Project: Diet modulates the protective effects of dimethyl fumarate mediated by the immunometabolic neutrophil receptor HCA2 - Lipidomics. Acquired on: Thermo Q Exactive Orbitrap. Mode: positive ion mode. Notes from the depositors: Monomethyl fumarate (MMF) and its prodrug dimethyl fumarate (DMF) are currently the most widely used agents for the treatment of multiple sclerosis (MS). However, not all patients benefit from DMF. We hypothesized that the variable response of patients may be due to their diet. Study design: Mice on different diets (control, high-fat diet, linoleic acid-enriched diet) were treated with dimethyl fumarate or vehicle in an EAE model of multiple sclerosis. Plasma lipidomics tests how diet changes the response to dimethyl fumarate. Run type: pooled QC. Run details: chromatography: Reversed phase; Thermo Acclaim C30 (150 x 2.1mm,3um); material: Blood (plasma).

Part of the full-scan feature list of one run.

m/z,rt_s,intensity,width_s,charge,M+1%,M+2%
870.5207,72,1.2e7,11,2,75,-
729.9292,72,1.1e7,6,2,63,-
606.3655,72,9.4e6,17,2,60,-
773.9552,72,8.7e6,15,2,96,-
584.3522,72,8.3e6,9,2,95,-
895.5109,72,8.2e6,9,-,-,-
892.5346,72,7.5e6,16,-,-,-
795.9683,72,6.8e6,13,-,-,-
1150.6716,72,5.1e6,14,-,-,-
588.0103,72,4.5e6,6,-,-,-
558.6595,72,4.3e6,14,3,100,-
521.9836,72,4.3e6,14,-,-,-
1282.7494,72,4.1e6,14,-,-,-
1106.6449,72,3.9e6,6,-,-,-
776.4342,72,3.7e6,13,-,-,-
743.4308,72,3.3e6,12,-,-,-
699.4026,72,2.2e6,12,-,-,-
792.9337,74,1.2e7,14,2,101,-
806.9601,74,1.1e7,9,1,58,-
652.8691,74,1.0e7,10,2,46,-
525.2845,74,9.8e6,5,-,-,-
836.9598,74,9.7e6,13,-,-,-
481.2586,74,8.4e6,9,-,-,-
544.3194,74,8.2e6,6,-,-,-
529.3092,74,7.7e6,6,-,-,-
682.8695,74,7.5e6,13,2,92,-
660.8563,74,7.3e6,13,-,-,-
914.5461,74,6.7e6,16,2,68,-
850.9860,74,6.1e6,17,2,84,-
749.9110,74,6.0e6,16,-,-,-
514.9681,74,5.8e6,9,-,-,-
573.3350,74,5.5e6,6,3,101,-
437.2325,74,5.3e6,8,-,-,-
569.3102,74,5.1e6,8,-,-,-
872.9977,74,4.8e6,9,2,103,-
732.4073,74,4.1e6,14,-,-,-
549.3093,74,4.0e6,14,-,-,-
912.5310,74,3.1e6,18,-,-,-
936.5587,74,3.0e6,7,-,-,-
529.6435,74,3.0e6,14,-,-,-
674.8821,76,1.1e7,10,2,67,-
971.5154,76,1.0e7,8,2,69,-
935.4749,76,1.0e7,8,-,-,-
589.3074,76,9.5e6,10,-,-,-
957.4893,76,9.3e6,13,-,-,-
994.0299,76,8.9e6,8,-,-,-
619.3074,76,8.7e6,8,-,-,-
942.0167,76,8.4e6,11,-,-,-
828.9730,76,8.4e6,14,2,120,-
814.9466,76,8.3e6,13,2,129,-
892.9522,76,8.0e6,6,-,-,-
859.4753,76,6.3e6,13,-,-,-
638.8427,76,5.9e6,16,-,-,-
541.2583,76,5.1e6,8,-,-,-
1127.5740,76,4.6e6,11,-,-,-
785.4115,76,3.8e6,8,-,-,-
697.3588,76,3.8e6,13,-,-,-
593.6710,76,3.7e6,17,-,-,-
1375.7559,78,1.2e7,8,1,56,-
1259.6522,78,1.2e7,8,1,57,-
1347.7022,78,1.2e7,8,1,50,-
1303.6771,78,1.2e7,8,1,78,-
1243.6768,78,1.2e7,10,1,60,-
1435.7556,78,1.1e7,8,1,70,-
963.5273,78,1.1e7,10,1,37,-
1199.6520,78,1.0e7,13,1,69,-
1479.7809,78,1.0e7,12,1,88,-
1215.6260,78,9.9e6,11,-,-,-
1419.7818,78,9.8e6,13,1,71,-
704.8824,78,9.5e6,13,2,70,-
1463.8060,78,9.0e6,10,1,68,-
1507.8342,78,8.3e6,8,1,70,-
1171.6004,78,7.6e6,10,-,-,-
804.8999,78,7.0e6,8,-,-,-
1551.8560,78,6.6e6,8,-,-,-
1155.6251,78,6.6e6,13,1,69,-
631.3578,78,6.6e6,13,-,-,-
1523.8054,78,6.4e6,13,1,86,-
980.0026,78,6.4e6,13,-,-,-
1567.8317,78,5.9e6,8,1,96,-
1067.5705,78,5.0e6,11,-,-,-
801.3824,78,4.7e6,9,-,-,-
585.2844,78,4.6e6,13,-,-,-
845.4076,78,4.3e6,11,-,-,-
757.3566,78,4.2e6,14,-,-,-
829.4360,78,4.2e6,8,-,-,-
1595.8844,78,3.3e6,16,-,-,-
1018.5925,78,3.1e6,14,-,-,-
713.3313,78,2.5e6,13,-,-,-
793.9373,80,6.7e6,14,-,-,-
1111.5989,80,5.3e6,11,-,-,-
762.4062,80,5.0e6,11,-,-,-
1083.5477,80,5.0e6,11,-,-,-
880.9862,80,4.7e6,14,-,-,-
305.1547,80,3.8e6,9,-,-,-
868.5058,80,3.7e6,20,-,-,-
837.4615,83,5.2e6,16,-,-,-
1238.7252,85,2.8e6,9,-,-,-
1106.6461,85,2.8e6,9,-,-,-
1195.7040,85,2.2e6,9,-,-,-
331.0426,88,3.8e6,11,-,-,-
315.0778,88,3.0e6,15,-,-,-
533.3219,88,2.6e6,9,-,-,-
293.0959,88,2.4e6,13,-,-,-
462.2642,88,2.3e6,12,-,-,-
266.1707,88,1.1e6,9,-,-,-
427.2640,91,7.5e6,16,1,23,-
443.2379,91,3.4e6,10,-,-,-
471.1852,91,3.0e6,11,-,-,-
346.0073,91,1.3e6,16,-,-,-
369.2611,91,1.0e6,10,-,-,-
467.2699,91,8.6e5,16,-,-,-
779.3336,91,8.2e5,12,-,-,-
387.2716,91,7.2e5,10,-,-,-
605.1617,91,5.6e5,7,-,-,-
821.0236,91,5.5e5,12,-,-,-
776.4958,91,5.3e5,16,-,-,-
504.1689,94,8.1e6,10,1,30,37
490.1942,94,2.6e6,12,1,19,62
512.3320,94,2.2e6,10,1,22,-
250.1761,94,1.3e6,10,-,-,-
495.1490,94,1.0e6,10,-,-,-
321.2404,94,9.8e5,10,-,-,-
843.0357,94,7.5e5,7,-,-,-
511.1234,94,7.0e5,7,-,-,-
497.1465,94,6.7e5,10,-,-,-
295.2248,94,6.4e5,18,-,-,-
513.1205,94,5.3e5,7,-,-,-
279.0921,94,5.0e5,10,-,-,-
277.2144,94,3.9e5,10,-,-,-
887.5656,94,3.8e5,12,-,-,-
865.5533,94,3.7e5,13,-,-,-
656.0866,94,3.4e5,10,-,-,-
528.1676,94,3.1e5,7,-,-,-
478.1947,94,2.3e5,12,-,-,-
501.2867,96,2.4e6,10,1,32,-
353.2277,96,1.9e6,18,1,18,-
302.1480,96,1.4e6,12,-,-,-
464.2804,96,9.9e5,12,1,39,-
389.1549,96,8.7e5,12,-,-,-
289.1053,96,8.0e5,12,-,-,-
369.2016,96,7.3e5,12,-,-,-
536.3317,96,5.1e5,22,-,-,-
350.1478,96,4.9e5,10,-,-,-
335.1470,96,4.8e5,12,-,-,-
405.1287,96,4.8e5,12,-,-,-
310.2333,96,4.6e5,10,-,-,-
871.3358,96,4.0e5,13,-,-,-
500.3018,96,3.6e5,10,-,-,-
552.3268,96,2.9e5,13,-,-,-
667.0967,96,2.6e5,18,-,-,-
711.0619,96,2.6e5,10,-,-,-
673.1121,96,2.2e5,10,-,-,-
589.1487,98,4.2e5,12,-,-,-
587.1522,98,4.2e5,12,-,-,-
582.1966,101,2.2e6,12,1,28,106
316.1636,101,1.4e6,12,1,22,-
586.1904,101,7.9e5,12,1,26,-
538.3476,101,7.2e5,12,1,32,-
605.1229,101,6.5e5,12,-,-,-
603.1254,101,6.0e5,10,-,-,-
471.2654,101,4.7e5,6,-,-,-
301.0963,101,4.4e5,8,-,-,-
368.2773,101,3.1e5,10,-,-,-
620.1701,101,3.0e5,12,-,-,-
704.0414,101,3.0e5,21,1,70,-
264.1942,101,2.6e5,8,-,-,-
338.1454,101,2.2e5,8,-,-,-
753.4715,103,7.6e5,23,-,-,-
761.3235,103,4.7e5,15,-,-,-
435.2119,103,3.6e5,12,-,-,-
797.2988,103,2.7e5,7,-,-,-
734.3861,103,2.7e5,13,-,-,-
769.4442,103,2.5e5,19,-,-,-
720.0106,103,2.4e5,22,-,-,-
303.1207,103,2.3e5,10,-,-,-
344.2773,104,2.4e6,12,1,19,-
409.2535,104,2.0e6,14,1,25,-
425.2274,104,1.7e6,12,1,20,5
411.2696,104,2.9e5,19,-,-,-
343.2933,104,2.9e5,9,-,-,-
878.0569,104,2.6e5,15,-,-,-
365.2752,104,2.3e5,11,-,-,-
583.2517,104,2.3e5,16,-,-,-
379.1281,106,1.1e6,11,1,24,-
358.1988,106,8.1e5,11,1,28,-
542.3189,106,2.5e5,10,-,-,-
856.0430,108,2.4e5,17,-,-,-
635.7452,108,2.3e5,23,3,120,-
462.2560,109,3.3e6,11,1,23,4
478.2300,109,1.5e6,11,1,27,-
676.1955,109,1.3e6,11,1,24,55
422.2636,109,6.2e5,9,1,21,-
856.5494,109,4.6e5,43,-,-,-
367.2431,109,3.3e5,9,-,-,-
403.1829,109,3.0e5,9,-,-,-
665.4305,109,2.6e5,16,-,-,-
697.1251,109,2.4e5,9,-,-,-
674.1984,110,9.8e5,13,1,30,-
540.3625,110,5.6e5,11,-,-,-
355.2604,110,3.2e5,10,-,-,-
650.4201,110,2.8e5,12,3,83,-
636.1619,110,2.7e5,15,-,-,-
923.0897,110,2.3e5,21,-,-,-
394.2923,112,3.9e5,8,-,-,-
337.2323,112,2.4e5,12,-,-,-
370.2924,114,9.4e5,11,1,29,-
466.2894,116,5.8e5,12,1,26,-
812.5238,116,3.4e5,31,2,68,-
922.5886,116,2.5e5,15,-,-,-
335.2165,117,2.0e6,10,1,19,-
351.1903,117,9.8e5,10,1,20,-
768.1972,117,4.8e5,14,1,33,64
878.5623,117,4.7e5,17,-,-,-
834.5362,117,4.3e5,16,-,-,-
413.2841,117,3.7e5,10,1,28,-
534.3153,117,3.4e5,13,1,30,-
766.1994,117,2.9e5,12,1,39,-
439.2744,119,2.0e6,11,-,-,-
396.3077,119,2.7e5,10,-,-,-
492.3064,126,1.1e6,22,-,-,-
536.3316,126,2.9e5,16,1,37,-
514.2884,126,2.8e5,16,-,-,-
305.2453,128,4.1e5,11,1,21,-
566.3213,129,1.6e6,10,-,-,-
580.2768,129,5.0e5,12,1,31,-
588.3025,129,3.5e5,12,-,-,-
881.2973,129,2.3e5,10,-,-,-
542.3214,131,1.1e7,12,1,31,6
455.2702,131,8.8e6,10,1,31,4
372.3086,131,2.5e6,12,1,23,-
564.3031,131,1.8e6,10,1,26,-
394.3292,131,1.4e6,14,1,29,-
505.2299,131,5.1e5,14,-,-,-
927.9073,131,2.4e5,10,-,-,-
524.3101,133,3.9e5,9,-,-,-
621.0705,133,2.4e5,15,-,-,-
665.0964,133,2.3e5,9,-,-,-
875.2092,135,3.4e5,11,-,-,-
383.2018,135,2.9e5,9,-,-,-
848.7819,135,2.6e5,14,-,-,-
734.9703,135,2.2e5,27,-,-,-
827.4991,135,2.2e5,12,-,-,-
540.3035,136,6.2e6,11,1,27,-
431.2146,136,2.9e6,11,1,22,-
739.4932,136,2.0e6,15,1,52,-
481.2302,136,1.9e6,10,-,-,-
361.2716,136,5.5e5,13,-,-,-
881.5485,136,5.4e5,9,-,-,-
755.4678,136,4.9e5,16,1,52,-
835.2892,136,4.7e5,9,-,-,-
857.0528,136,4.4e5,13,-,-,-
857.2718,136,3.9e5,8,-,-,-
835.0402,136,3.7e5,15,-,-,-
958.3421,136,3.3e5,6,2,73,-
493.3092,136,3.2e5,19,-,-,-
870.0389,136,3.1e5,16,-,-,-
847.2012,136,2.8e5,8,-,-,-
901.0776,136,2.8e5,42,-,-,-
768.4963,136,2.3e5,12,-,-,-
844.2757,136,2.3e5,9,-,-,-
490.2881,138,1.2e7,11,1,23,-
506.2619,138,3.2e6,11,1,29,-
450.2954,138,3.0e6,11,1,22,-
957.5887,138,1.8e6,12,-,-,-
556.2774,138,1.5e6,13,-,-,-
1007.6022,138,1.4e6,8,1,41,-
500.3112,138,1.1e6,11,1,35,-
643.2825,138,6.8e5,11,-,-,-
859.0328,138,6.7e5,9,-,-,-
711.9496,138,5.3e5,7,-,-,-
880.7929,138,4.8e5,11,-,-,-
665.2643,138,4.4e5,12,-,-,-
915.0720,138,3.3e5,15,-,-,-
839.5177,138,3.2e5,12,-,-,-
937.0837,138,3.1e5,15,-,-,-
603.2899,140,2.2e6,9,1,29,-
398.3243,140,1.6e6,9,1,22,-
621.3004,140,1.6e6,12,-,-,-
471.2651,140,1.2e6,9,-,-,-
935.6066,140,1.0e6,8,-,-,-
506.3217,140,8.9e5,12,-,-,-
837.5244,140,7.9e5,10,-,-,-
925.5730,140,7.2e5,8,-,-,-
985.6163,140,7.0e5,9,-,-,-
734.4636,140,3.9e5,9,-,-,-
841.1988,140,3.6e5,10,-,-,-
831.5197,140,3.4e5,10,-,-,-
756.2265,140,2.7e5,10,-,-,-
1057.6174,143,2.2e6,8,-,-,-
898.5591,143,7.5e5,12,-,-,-
700.9435,143,6.8e5,6,2,59,-
789.4973,143,6.2e5,6,-,-,-
840.8618,143,6.1e5,6,-,-,-
700.6908,143,5.2e5,6,-,-,-
516.3036,144,1.2e7,11,1,29,-
606.2924,144,5.1e6,10,-,-,-
457.2301,144,3.6e6,10,1,20,-
531.2454,144,3.5e6,10,1,27,-
532.2775,144,2.2e6,14,-,-,-
1011.6339,144,2.1e6,14,-,-,-
744.7177,144,8.4e5,8,-,-,-
1035.6336,147,8.8e6,10,1,53,-
1135.6640,147,6.7e6,10,-,-,-
1083.6329,147,6.2e6,12,1,45,-
476.3112,147,4.8e6,12,-,-,-
550.3260,147,4.7e6,10,-,-,-
987.6374,147,4.3e6,10,-,-,-
1157.6497,147,3.0e6,10,1,79,-
884.2186,147,1.6e6,7,-,-,-
1010.6216,147,1.3e6,11,-,-,-
1133.6492,150,8.0e6,10,1,68,-
1059.6328,150,7.5e6,10,1,59,-
512.3325,150,6.7e6,12,-,-,-
448.3395,150,9.7e5,10,-,-,-
507.2460,152,7.0e6,15,-,-,-
582.2927,152,4.7e6,16,-,-,-
1101.6214,152,3.5e6,18,1,61,-
903.5619,152,2.3e6,22,-,-,-
854.5323,152,2.3e6,18,-,-,-
1074.6540,156,4.0e6,17,-,-,-
869.2087,156,2.5e6,20,3,129,-
1604.9791,159,6.7e6,15,1,68,67
1345.8151,159,2.8e6,13,-,-,-
825.5175,159,2.2e6,14,-,-,-
883.8834,159,2.0e6,23,-,-,-
502.2902,160,7.2e6,15,1,40,-
1558.9963,160,4.7e6,9,1,134,-
1321.3136,160,4.6e6,17,2,185,-
1580.9799,163,1.2e7,11,1,106,72
1001.6529,163,5.6e6,8,1,65,-
1077.6230,163,5.0e6,17,1,69,-
1333.8138,163,4.7e6,9,-,-,-
1021.6206,163,2.3e6,15,-,-,-
478.2901,164,8.4e6,13,-,-,-
974.6000,164,6.1e6,9,-,-,-
1023.6354,164,2.2e6,9,-,-,-
810.8416,164,1.6e6,9,-,-,-
854.8664,164,1.5e6,9,-,-,-
805.4956,164,1.0e6,11,-,-,-
483.2454,167,1.2e7,16,1,32,-
558.2925,167,8.1e6,20,1,25,-
789.4979,169,2.7e6,20,2,60,-
833.2717,169,1.5e6,13,-,-,-
904.0622,169,1.1e6,12,-,-,-
508.3367,172,1.2e7,12,1,31,-
767.2334,172,3.1e6,18,1,25,-
789.2463,172,2.6e6,15,2,53,-
800.2533,172,2.0e6,17,-,-,-
870.7939,172,1.4e6,9,-,-,-
859.7873,172,8.2e5,9,-,-,-
1066.6849,174,1.1e7,13,-,-,-
400.3393,174,4.2e6,13,1,29,-
1091.6966,174,3.7e6,13,1,55,-
778.2395,174,3.3e6,13,2,65,-
1113.6762,174,2.8e6,15,1,62,-
766.9834,174,2.6e6,15,1,55,-
690.1889,174,2.3e6,25,-,-,-
777.9888,174,2.1e6,25,2,146,-
644.7521,174,2.0e6,18,-,-,-
1002.9608,174,1.7e6,10,-,-,-
1075.6687,174,1.5e6,11,-,-,-
689.1134,174,1.4e6,15,-,-,-
608.3073,174,1.4e6,10,-,-,-
960.2781,174,1.1e6,10,-,-,-
592.3335,176,9.1e6,13,-,-,-
957.9315,176,4.4e6,22,3,152,-
1115.6951,176,4.3e6,8,-,-,-
723.2077,176,3.9e6,22,-,-,-
745.2206,176,3.9e6,28,1,41,-
528.3414,176,3.8e6,20,-,-,-
734.2142,176,3.5e6,22,-,-,-
756.2264,176,3.1e6,18,2,80,-
509.2606,176,3.1e6,10,1,25,-
935.5963,176,2.7e6,13,2,132,-
1137.6793,176,2.6e6,10,-,-,-
1081.6346,176,2.6e6,11,-,-,-
689.9370,176,2.4e6,13,2,101,-
584.3076,176,2.2e6,10,-,-,-
893.8898,176,2.1e6,24,3,105,-
959.9446,176,2.0e6,18,-,-,-
673.7680,176,1.9e6,15,3,115,-
734.9675,176,1.9e6,16,-,-,-
703.1190,176,1.2e6,13,3,110,-
846.8675,176,1.2e6,15,-,-,-
978.6099,176,1.1e6,13,-,-,-
657.1689,176,9.9e5,11,-,-,-
913.9058,179,9.7e6,17,3,123,-
840.5290,179,7.9e6,32,3,77,-
928.5810,179,7.5e6,20,3,132,-
899.2306,179,7.5e6,23,3,182,-
855.2038,179,7.0e6,29,-,-,-
869.8797,179,6.9e6,27,3,159,-
886.2328,179,5.5e6,13,-,-,-
534.2924,179,5.3e6,20,-,-,-
943.2562,179,5.3e6,20,3,137,-
915.2474,179,4.3e6,26,-,-,-
767.4852,179,4.2e6,34,-,-,-
869.5585,179,4.2e6,18,2,64,-
701.1945,179,4.0e6,25,-,-,-
